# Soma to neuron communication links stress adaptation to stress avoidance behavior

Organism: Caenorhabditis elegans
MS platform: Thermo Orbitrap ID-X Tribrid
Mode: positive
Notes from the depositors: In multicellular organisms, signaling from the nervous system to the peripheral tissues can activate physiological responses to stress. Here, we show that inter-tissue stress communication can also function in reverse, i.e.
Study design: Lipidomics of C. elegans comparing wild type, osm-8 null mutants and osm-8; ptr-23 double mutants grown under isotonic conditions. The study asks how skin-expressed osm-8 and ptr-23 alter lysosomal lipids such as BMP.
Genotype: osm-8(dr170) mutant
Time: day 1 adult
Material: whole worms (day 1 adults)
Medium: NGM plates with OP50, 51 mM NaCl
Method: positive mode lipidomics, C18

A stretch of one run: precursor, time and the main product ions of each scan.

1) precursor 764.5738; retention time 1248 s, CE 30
102.1275:100

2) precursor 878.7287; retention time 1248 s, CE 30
878.7227:100 111.1288:8 102.1276:22

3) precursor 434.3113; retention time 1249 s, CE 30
303.0424:14 155.9722:13 102.1273:13 88.1119:100

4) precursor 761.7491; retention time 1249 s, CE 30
394.9846:64 353.9051:70 196.8258:61 106.8879:65 89.8723:68 89.0597:100

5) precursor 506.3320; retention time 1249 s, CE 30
443.4038:15 361.4729:14 102.1277:24 88.1119:100 76.2313:13 67.8169:15 59.3206:12

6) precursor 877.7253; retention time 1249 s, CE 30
877.7242:100 723.8412:5 609.4913:9 587.5079:5 251.1618:3

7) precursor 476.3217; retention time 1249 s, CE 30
178.8416:23 146.0952:21 102.1277:59 88.1120:100

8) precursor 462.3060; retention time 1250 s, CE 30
265.7428:13 195.0767:13 102.1279:73 88.1120:100

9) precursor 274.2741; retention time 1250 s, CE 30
274.2742:100 151.6213:19 117.8820:17 112.7020:16 63.3192:20 58.8614:18

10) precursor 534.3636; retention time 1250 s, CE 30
428.3015:25 136.0637:19 102.1276:54 88.1122:100

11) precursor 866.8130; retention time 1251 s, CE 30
396.3710:88 285.2241:95 248.9373:100 226.8315:85 166.9700:93 102.1284:100

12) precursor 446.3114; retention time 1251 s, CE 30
213.0409:12 102.1275:44 88.1118:100 70.0743:12

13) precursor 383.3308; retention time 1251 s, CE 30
383.3305:100 259.8431:19 207.9302:19 102.1273:20 93.9885:18 88.1117:32 51.8947:18

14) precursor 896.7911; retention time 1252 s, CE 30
803.0397:37 631.5566:45 623.5255:73 577.5255:91 349.2796:42 201.1655:46 163.0063:39 121.1010:38 111.8966:31 111.0441:100 109.1012:49 95.0857:88 95.0491:53

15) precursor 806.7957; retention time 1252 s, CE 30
234.2495:33 199.8999:34 102.1280:74 88.1122:100

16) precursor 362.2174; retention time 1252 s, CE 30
170.9101:53 117.1603:55 88.1119:100 70.6142:47 62.3214:50 58.6602:55 56.9833:57

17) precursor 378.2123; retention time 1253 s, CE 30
295.8513:100 283.9176:97 275.4941:97 120.0818:90 99.5797:100 82.3912:97

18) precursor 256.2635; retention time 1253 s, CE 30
256.2630:100 206.7662:11 194.0095:16 87.0455:12

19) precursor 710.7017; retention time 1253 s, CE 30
406.4122:82 218.4836:84 114.4031:82 106.5812:100

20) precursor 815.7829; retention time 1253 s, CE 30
557.5333:78 549.4958:100 515.6141:50 499.3714:49 269.0394:45 95.0859:63

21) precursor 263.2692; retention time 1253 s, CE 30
256.2303:10 146.1543:14 146.1035:9 132.1381:100

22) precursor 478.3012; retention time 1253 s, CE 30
88.1119:100

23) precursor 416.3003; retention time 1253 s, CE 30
402.9103:18 102.1276:51 88.1117:100 84.1220:18 80.5634:20 71.5120:18

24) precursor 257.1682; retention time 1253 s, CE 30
257.1680:100 174.5529:9 121.4873:9 103.5392:8

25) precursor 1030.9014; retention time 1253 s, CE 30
923.9809:92 553.1796:96 386.4521:100 377.2411:99 140.0889:88

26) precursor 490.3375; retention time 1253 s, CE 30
114.0938:16 102.1277:50 92.1479:18 88.1116:100 77.2419:20 70.8226:16 52.7358:16

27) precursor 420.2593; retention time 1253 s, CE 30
377.1871:31 159.0023:32 102.1274:78 88.1121:100

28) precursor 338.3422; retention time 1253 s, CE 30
338.3421:83 320.1330:43 256.2655:57 222.2098:42 210.0804:45 110.0945:45 102.1273:100 89.0478:46 68.8970:39

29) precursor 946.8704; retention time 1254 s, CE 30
818.7458:13 482.9133:16 477.7675:15 103.1307:21 102.1277:100

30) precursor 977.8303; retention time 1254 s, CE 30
838.1407:100 750.4960:86 388.4248:89 246.8848:93
